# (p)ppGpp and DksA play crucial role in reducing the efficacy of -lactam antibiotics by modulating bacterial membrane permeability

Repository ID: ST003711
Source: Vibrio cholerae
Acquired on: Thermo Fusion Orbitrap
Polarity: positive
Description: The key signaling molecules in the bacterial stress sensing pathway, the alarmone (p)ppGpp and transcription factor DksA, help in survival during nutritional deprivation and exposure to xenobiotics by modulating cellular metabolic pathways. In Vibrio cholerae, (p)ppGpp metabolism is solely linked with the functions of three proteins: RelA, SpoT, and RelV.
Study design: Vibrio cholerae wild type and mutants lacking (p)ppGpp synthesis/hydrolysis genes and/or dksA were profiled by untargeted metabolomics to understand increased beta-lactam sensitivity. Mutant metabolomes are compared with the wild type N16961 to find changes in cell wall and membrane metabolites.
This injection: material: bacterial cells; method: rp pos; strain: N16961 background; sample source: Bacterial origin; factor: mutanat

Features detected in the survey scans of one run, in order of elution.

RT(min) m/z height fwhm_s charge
8.81 207.159 1.4e4 12 -
8.81 121.017 1.1e4 328 -
8.81 335.110 9.3e3 32 -
8.81 171.101 7.9e3 14 -
8.81 218.028 6.1e3 28 -
8.81 235.191 5.2e3 14 -
8.84 240.165 1.8e4 236 -
8.84 291.120 1.7e4 11 -
8.84 205.120 1.5e4 9 -
8.84 237.182 8.4e3 190 -
8.84 207.136 5.6e3 30 -
8.87 183.099 3.5e4 7 -
8.87 197.117 3.4e4 9 -
8.87 179.107 2.9e4 9 -
8.87 155.107 2.6e4 48 -
8.87 214.090 2.4e4 7 -
8.87 215.128 1.8e4 11 -
8.87 181.122 1.2e4 69 -
8.87 141.091 1.1e4 20 -
8.87 265.141 8.2e3 36 -
8.87 321.131 5.7e3 12 -
8.87 250.903 5.4e3 14 -
8.90 293.136 2.6e4 9 -
8.90 294.170 2.2e4 9 -
8.90 177.089 1.9e4 7 -
8.90 263.125 8.9e3 25 -
8.90 221.117 7.5e3 20 -
8.90 185.081 7.3e3 21 -
8.90 288.181 7.3e3 7 -
8.90 81.053 6.9e3 27 -
8.93 137.096 1.0e4 96 -
8.96 401.160 3.6e4 7 -
8.96 441.298 3.6e4 43 -
8.96 214.180 3.5e4 7 -
8.96 107.967 3.0e4 222 -
8.96 87.044 2.4e4 11 -
8.96 455.131 2.4e4 9 -
8.96 183.137 2.1e4 19 -
8.96 217.120 2.0e4 9 -
8.96 185.117 1.7e4 11 -
8.96 306.264 1.1e4 11 -
8.96 149.096 8.3e3 30 -
8.96 171.101 8.1e3 16 -
8.96 563.162 7.1e3 44 -
8.96 247.227 7.0e3 36 -
8.96 166.086 6.1e3 7 -
8.96 203.053 5.2e3 11 -
8.96 167.023 4.8e3 21 -
8.99 419.170 2.8e4 7 -
8.99 283.118 1.9e4 7 -
8.99 275.125 1.7e4 11 -
8.99 277.105 1.3e4 14 -
8.99 253.144 1.1e4 21 -
8.99 207.137 1.0e4 48 -
8.99 82.945 8.2e3 135 -
8.99 287.125 7.5e3 11 -
8.99 235.097 6.9e3 7 -
8.99 138.055 6.2e3 21 -
8.99 178.946 4.7e3 21 -
9.02 205.988 2.3e4 99 -
9.02 187.133 1.4e4 27 -
9.02 249.148 1.3e4 12 -
9.02 225.149 1.1e4 30 -
9.02 442.155 1.1e4 18 -
9.02 307.152 8.9e3 34 -
9.05 167.107 3.5e4 23 -
9.05 203.107 3.0e4 11 -
9.05 307.116 1.5e4 11 -
9.05 206.102 1.4e4 121 -
9.05 94.065 1.2e4 266 -
9.05 189.089 1.2e4 7 -
9.05 235.130 8.9e3 34 -
9.05 139.050 5.0e3 44 -
9.08 197.115 1.2e4 48 -
9.08 231.102 1.1e4 7 -
9.08 243.099 9.3e3 44 -
9.08 241.084 9.3e3 20 -
9.08 285.243 9.0e3 154 -
9.08 208.178 5.1e3 16 -
9.08 309.109 5.0e3 16 -
9.11 239.125 2.4e4 14 -
9.11 179.104 1.8e4 9 -
9.11 389.251 1.3e4 7 -
9.11 154.956 1.3e4 108 -
9.11 163.112 1.2e4 23 -
9.11 367.269 1.2e4 7 -
9.11 141.091 1.1e4 7 -
9.11 117.989 9.5e3 144 -
9.11 105.040 9.1e3 76 -
9.11 81.017 8.2e3 96 -
9.11 225.196 8.1e3 34 -
9.11 216.129 6.9e3 32 -
9.11 365.105 6.8e3 43 -
9.11 212.053 6.1e3 25 -
9.14 223.130 1.9e4 21 -
9.14 183.138 1.6e4 48 -
9.14 205.122 8.4e3 23 -
9.14 303.120 8.1e3 14 -
9.14 100.112 7.5e3 119 -
9.14 133.101 6.7e3 20 -
